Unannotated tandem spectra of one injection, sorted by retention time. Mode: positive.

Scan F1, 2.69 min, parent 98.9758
strong (>30%): 98.9754
weak (<5%): 98.0977 98.9456

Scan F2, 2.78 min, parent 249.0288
strong (>30%): 189.0081 207.0153
medium (5-30%): 136.0196 166.0106 168.9266 189.1405 190.0132 209.0267 218.9479 225.0341

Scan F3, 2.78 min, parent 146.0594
strong (>30%): 98.9762 146.0591
medium (5-30%): 84.9611 116.9872 118.0635 118.9441 124.0148 124.9987 129.0526 130.0497

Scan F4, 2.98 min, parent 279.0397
strong (>30%): 98.9750 158.9962 177.0091 194.9935 237.0279
medium (5-30%): 117.0723 149.0233 161.1226 183.1364 195.0137

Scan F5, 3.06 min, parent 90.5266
strong (>30%): 78.0002 87.0042
medium (5-30%): 79.0012 82.9961

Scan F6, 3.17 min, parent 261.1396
strong (>30%): 98.9771 177.0083 195.0213 219.0196
medium (5-30%): 86.0960 100.0109 116.9827 139.9668 151.9213 237.0328

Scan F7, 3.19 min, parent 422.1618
strong (>30%): 97.0634 162.0238 179.0516 308.0906
medium (5-30%): 116.0148 130.0559 130.9352 233.0574 309.0869 310.0853

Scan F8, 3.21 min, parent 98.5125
strong (>30%): 77.9986 87.0047 90.9458
medium (5-30%): 79.0028 82.9923 96.0096

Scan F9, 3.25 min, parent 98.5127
strong (>30%): 78.0005 79.0029 87.0048 93.0032 95.0333
medium (5-30%): 77.0029

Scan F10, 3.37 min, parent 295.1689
strong (>30%): 136.0610
medium (5-30%): 84.0434 86.0968 120.0820 171.0357 182.0830 192.9864 210.9337 250.9942 292.6867

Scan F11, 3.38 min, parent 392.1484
strong (>30%): 117.0366 263.1078 392.1500
medium (5-30%): 84.0815 130.0495 136.0603 162.0209 219.0498 245.0851 265.1143

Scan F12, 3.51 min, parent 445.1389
strong (>30%): 162.0215 316.0949 445.1406
medium (5-30%): 116.0146 168.0477 196.0418 213.0694 299.0664 317.1031 370.1081

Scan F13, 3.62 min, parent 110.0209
strong (>30%): 77.9990 87.0038 99.0135
medium (5-30%): 77.0263 90.0082 98.0149 99.9486 100.0155 106.9974 110.0189

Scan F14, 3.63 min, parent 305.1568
strong (>30%): 305.1576
medium (5-30%): 139.0130 141.9739 162.0237 174.9010 259.0246 285.9877 290.9999 294.3610 297.1058

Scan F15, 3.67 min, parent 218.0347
strong (>30%): 86.0982 98.0276 98.9765 159.0041 171.1098 172.0209 173.9743 177.0069 191.9935 194.0346

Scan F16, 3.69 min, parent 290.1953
strong (>30%): 290.1958
medium (5-30%): 84.0478 98.9779 116.0170 138.0938 167.9958 172.0781 223.1269 228.9940 271.7815

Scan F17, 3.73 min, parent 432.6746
strong (>30%): 397.1633 432.6733
medium (5-30%): 136.0627 207.0957 337.1658 360.9490 365.2202 367.1475 397.6518 411.0098

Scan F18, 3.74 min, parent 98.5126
strong (>30%): 77.9977 87.0050 96.0094

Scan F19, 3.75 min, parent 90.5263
strong (>30%): 87.0043
medium (5-30%): 77.9962 88.0248

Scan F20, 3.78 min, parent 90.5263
strong (>30%): 87.0039
medium (5-30%): 82.9967 87.5045

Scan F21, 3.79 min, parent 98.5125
strong (>30%): 87.0039 98.5122
medium (5-30%): 77.9908 87.5047

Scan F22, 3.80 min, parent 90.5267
strong (>30%): 87.0047
medium (5-30%): 77.9973 78.5010 79.0185 88.5223

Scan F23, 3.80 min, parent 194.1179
strong (>30%): 135.0425 194.1165
medium (5-30%): 117.0306 131.9643 145.0759 150.0482 150.9710 153.9764 164.9839 182.9133

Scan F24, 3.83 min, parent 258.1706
strong (>30%): 155.9734 258.1702
medium (5-30%): 85.0280 126.0227 173.9618 174.9879 177.0054 180.0596 195.0164 199.0953

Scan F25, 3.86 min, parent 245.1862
strong (>30%): 86.0970 227.0830 245.1852
medium (5-30%): 154.9815 155.9972 171.0078 176.0831 198.9786 209.0696 212.9942

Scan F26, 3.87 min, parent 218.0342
strong (>30%): 98.9763 159.0005 175.9768 177.0009 188.1115 192.9835 194.9310 195.0191 197.0689 212.9979

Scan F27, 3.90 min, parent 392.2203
strong (>30%): 279.1348 392.2220
medium (5-30%): 86.0987 112.0832 120.0825 183.1499 236.1127 280.1369 300.9905 371.4491

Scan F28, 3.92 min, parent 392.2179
strong (>30%): 279.1359 392.2218
medium (5-30%): 171.1110 211.1448 234.1328 269.1119 280.1454 354.4055 356.9865 375.3590

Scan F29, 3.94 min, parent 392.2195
strong (>30%): 231.0482 279.1331 392.2183
medium (5-30%): 121.0802 136.0834 185.0988 248.1161 321.6920 344.9822 370.2100

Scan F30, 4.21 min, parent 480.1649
strong (>30%): 130.0495 156.0097 205.0609 259.0360 288.0563 351.1234 480.1617
medium (5-30%): 214.0156 248.1035 249.1058

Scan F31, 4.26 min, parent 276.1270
strong (>30%): 276.1262
medium (5-30%): 87.0333 118.0359 151.0553 154.1238 212.1007 231.0762 233.9877 259.0969 266.9415

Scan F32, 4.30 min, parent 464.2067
strong (>30%): 139.1133 308.0907
medium (5-30%): 130.0518 178.7920 179.0284 179.0493 187.0589 309.0960 310.0870 446.2005

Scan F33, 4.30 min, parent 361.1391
strong (>30%): 227.1177 361.1360
medium (5-30%): 99.0974 163.0846 251.1489 255.1104 255.2258 287.0176 301.1213 319.2103

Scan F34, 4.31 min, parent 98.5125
strong (>30%): 87.0049
medium (5-30%): 78.0007 96.0116 97.0027

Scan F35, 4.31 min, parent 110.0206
strong (>30%): 87.0041
medium (5-30%): 77.0012 90.0050 95.0108 98.0164 99.0134 100.9420 110.0197

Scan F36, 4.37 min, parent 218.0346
strong (>30%): 100.9671 110.9787 152.9761 158.9968 168.0442 176.9782 177.0067 187.9867 195.0185 201.0579

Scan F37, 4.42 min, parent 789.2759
strong (>30%): 464.1801 789.2759
medium (5-30%): 189.0315 334.1411 345.1445 404.1632 465.1821 482.2007 483.1880 787.4073

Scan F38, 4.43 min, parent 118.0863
strong (>30%): 118.0857
medium (5-30%): 115.5266

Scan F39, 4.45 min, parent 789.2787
strong (>30%): 464.1823 789.2731
medium (5-30%): 182.0919 287.1385 317.1147 331.0658 345.1525 346.1451 482.1805 771.2919

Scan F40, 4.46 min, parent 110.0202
strong (>30%): 77.9976 87.0044
medium (5-30%): 86.0047 88.0300 90.0072 96.0093 97.0288 98.0111 99.0148

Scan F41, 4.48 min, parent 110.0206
strong (>30%): 87.0038 96.0081
medium (5-30%): 78.0005 86.0068 90.9439 99.9457 107.1208

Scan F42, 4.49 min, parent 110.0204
strong (>30%): 86.0065 87.0053 90.0078 95.0147 99.0127
medium (5-30%): 78.0007 90.9547 95.0334 96.0106 96.9989

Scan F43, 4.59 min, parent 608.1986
strong (>30%): 301.1214 308.0908 608.2043
medium (5-30%): 162.0219 179.0523 207.0998 255.1253 263.1293 309.0962 585.8541

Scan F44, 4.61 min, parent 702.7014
strong (>30%): 115.0506 120.0809 129.1040 243.1800 605.3149 627.8955 699.3817 699.9249 700.3871 702.7001

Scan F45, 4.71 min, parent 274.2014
strong (>30%): 274.2003
medium (5-30%): 85.0279 113.0948 127.9558 193.9670 207.0434 215.1292 220.0394 220.9700 229.9991

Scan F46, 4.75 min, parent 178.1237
strong (>30%): 178.1238
medium (5-30%): 98.9772 116.0039 116.9881 119.0464 121.9606 133.0704 137.0948 156.0042 162.0010

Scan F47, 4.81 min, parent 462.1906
strong (>30%): 177.0342 462.1924
medium (5-30%): 84.0817 86.1029 144.0105 162.0235 227.0607 231.0430 333.1545 446.1670

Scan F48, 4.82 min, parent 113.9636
strong (>30%): 113.9647
medium (5-30%): 90.9478 93.0069 100.9403 103.0085

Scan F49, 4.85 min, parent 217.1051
strong (>30%): 133.9284 217.1064
medium (5-30%): 98.9753 140.0034 155.9741 155.9996 158.0144 162.9964 174.9846 192.9992

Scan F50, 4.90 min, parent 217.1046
strong (>30%): 217.1069
medium (5-30%): 131.0112 134.8893 161.0610 174.9868 190.9891 192.0033 194.0259 194.9317 195.0541

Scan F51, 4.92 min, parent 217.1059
strong (>30%): 217.1035
medium (5-30%): 98.9734 142.9579 171.9470 174.9760 176.0250 192.9912 194.0462 195.0169 200.9827

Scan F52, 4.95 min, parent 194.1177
strong (>30%): 194.1202
medium (5-30%): 98.9850 120.0803 126.0316 133.0864 135.0479 153.0690 153.9789 170.9104 171.9906

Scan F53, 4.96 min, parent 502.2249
strong (>30%): 179.0480 308.0887
medium (5-30%): 81.0352 118.0766 291.0723 307.0848 309.0901 337.1076 460.0748 502.2271

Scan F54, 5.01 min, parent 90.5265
strong (>30%): 79.0167 87.0028
medium (5-30%): 87.2733 88.0244

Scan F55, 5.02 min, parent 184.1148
strong (>30%): 141.9583 143.0897 161.1027 184.1170
medium (5-30%): 81.0714 98.9723 114.9694 155.9710 156.1373 159.9704

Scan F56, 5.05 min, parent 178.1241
strong (>30%): 178.1224
medium (5-30%): 106.0743 116.9967 118.9213 119.0489 140.0042 149.0588 155.0323 160.0762 165.0866

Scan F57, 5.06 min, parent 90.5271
strong (>30%): 87.0037 88.0213
medium (5-30%): 79.0174 87.0582 89.0133

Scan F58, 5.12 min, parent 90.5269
strong (>30%): 87.0054
medium (5-30%): 76.5139 79.5165 82.9985 88.0257

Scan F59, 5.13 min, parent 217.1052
strong (>30%): 217.1037
medium (5-30%): 84.9623 98.9773 125.0596 146.9997 155.9633 177.9590 181.0200 201.9861 215.0234

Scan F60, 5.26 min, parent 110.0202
strong (>30%): 87.0052 99.0128
medium (5-30%): 82.9938 90.0096

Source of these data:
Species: Mus musculus
Acquired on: Bruker impact HD (Q-TOF)
Study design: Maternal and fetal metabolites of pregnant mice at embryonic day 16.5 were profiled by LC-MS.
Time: embryonic day 16.5
Title: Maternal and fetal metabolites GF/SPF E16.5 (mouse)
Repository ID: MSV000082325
